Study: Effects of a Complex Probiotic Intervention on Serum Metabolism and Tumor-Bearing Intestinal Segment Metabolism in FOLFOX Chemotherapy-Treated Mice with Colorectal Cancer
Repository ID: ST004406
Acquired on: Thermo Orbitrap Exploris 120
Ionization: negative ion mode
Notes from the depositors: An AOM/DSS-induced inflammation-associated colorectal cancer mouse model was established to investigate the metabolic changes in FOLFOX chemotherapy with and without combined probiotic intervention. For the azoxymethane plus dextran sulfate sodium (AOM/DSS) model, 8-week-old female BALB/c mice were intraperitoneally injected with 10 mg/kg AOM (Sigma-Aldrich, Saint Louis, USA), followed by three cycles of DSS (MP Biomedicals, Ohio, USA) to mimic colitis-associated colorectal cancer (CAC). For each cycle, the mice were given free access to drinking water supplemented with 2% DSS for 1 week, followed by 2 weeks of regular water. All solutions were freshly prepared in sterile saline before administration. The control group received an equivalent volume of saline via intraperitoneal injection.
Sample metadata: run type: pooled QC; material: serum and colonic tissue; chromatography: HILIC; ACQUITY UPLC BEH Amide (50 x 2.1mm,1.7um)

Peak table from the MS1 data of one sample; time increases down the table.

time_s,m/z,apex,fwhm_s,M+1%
5,392.849,2.3e4,7,-
6,203.988,2.4e4,5,-
10,337.907,2.4e4,6,-
12,146.965,2.0e6,9,-
12,248.972,2.5e5,2,-
14,335.022,1.7e6,3,-
14,174.981,8.0e5,4,-
15,323.167,2.0e6,3,-
16,507.028,1.9e6,3,-
16,294.004,1.8e6,3,-
16,449.041,1.4e6,3,-
16,600.128,1.3e6,2,-
16,261.006,9.7e5,5,-
16,943.200,2.1e6,3,-
16,986.752,2.1e6,3,-
16,1116.255,1.7e6,3,-
19,778.571,9.1e5,5,-
20,364.208,2.0e6,3,-
21,1065.823,1.8e6,3,-
21,981.796,1.1e6,3,-
22,599.441,1.9e6,3,-
22,352.221,1.3e6,5,-
22,423.219,1.3e6,3,-
22,601.458,1.3e6,3,-
22,379.250,1.8e6,4,-
22,597.426,1.6e6,5,-
22,649.446,1.5e6,3,-
22,70.312,1.5e6,4,-
22,1085.792,1.4e6,4,-
22,1112.819,1.4e6,5,-
23,280.255,1.4e6,4,-
23,325.182,1.3e6,5,-
24,133.991,2.0e6,3,-
24,73.029,1.1e6,33,-
24,151.947,7.9e5,15,-
24,148.040,1.8e6,3,-
24,399.273,1.8e6,5,-
24,311.167,7.3e5,7,-
25,229.180,1.1e6,3,-
25,215.001,9.3e5,13,-
25,239.126,7.2e5,3,-
26,309.205,1.7e6,3,-
26,325.273,1.5e6,3,-
26,501.392,1.0e6,7,42
26,477.393,1.0e6,4,-
26,445.188,1.0e6,7,-
26,146.965,7.7e5,3,-
26,532.442,4.4e5,5,-
26,365.266,4.3e5,5,-
26,499.376,3.8e5,4,-
26,265.180,1.8e6,4,-
26,247.081,1.1e6,3,-
26,263.164,9.0e5,2,-
26,503.408,9.0e5,6,-
26,886.613,8.6e5,2,-
26,173.008,8.3e5,3,-
26,914.643,7.6e5,3,-
26,219.174,4.4e5,43,-
27,311.221,1.9e6,7,19
27,183.102,1.8e6,3,-
27,279.159,1.8e6,3,-
27,971.656,1.4e6,2,64
27,555.439,1.4e6,5,48
27,233.117,1.3e6,2,-
27,221.081,1.1e6,2,-
27,816.530,9.8e5,2,80
27,155.001,9.5e5,17,-
27,164.034,8.9e5,2,-
27,447.346,7.7e5,4,-
27,475.377,6.3e5,5,-
27,763.594,5.8e5,8,-
27,445.330,5.7e5,8,-
27,253.179,4.6e5,5,-
27,763.556,4.6e5,7,-
27,347.184,3.9e5,5,-
28,781.482,1.7e6,3,40
28,793.541,1.1e6,3,-
28,769.542,5.1e5,5,-
28,765.508,4.6e5,7,-
28,76.970,4.5e5,7,-
28,577.372,3.8e5,2,-
28,579.388,3.7e5,3,-
28,216.077,2.7e5,7,-
28,160.842,1.4e6,3,-
28,242.048,1.3e6,3,-
28,284.960,1.2e6,3,-
28,286.958,1.1e6,3,-
28,198.798,1.1e6,3,26
28,429.299,1.0e6,5,-
28,200.796,7.8e5,3,-
28,158.844,7.2e5,3,-
28,142.916,6.7e5,3,-
28,140.918,6.3e5,3,-
28,233.931,5.2e5,3,-
28,451.377,3.9e5,6,-
28,860.477,3.4e5,5,-
28,231.933,2.9e5,3,-
29,215.164,2.0e6,4,-
29,180.826,1.6e6,3,-
29,184.822,1.6e6,3,-
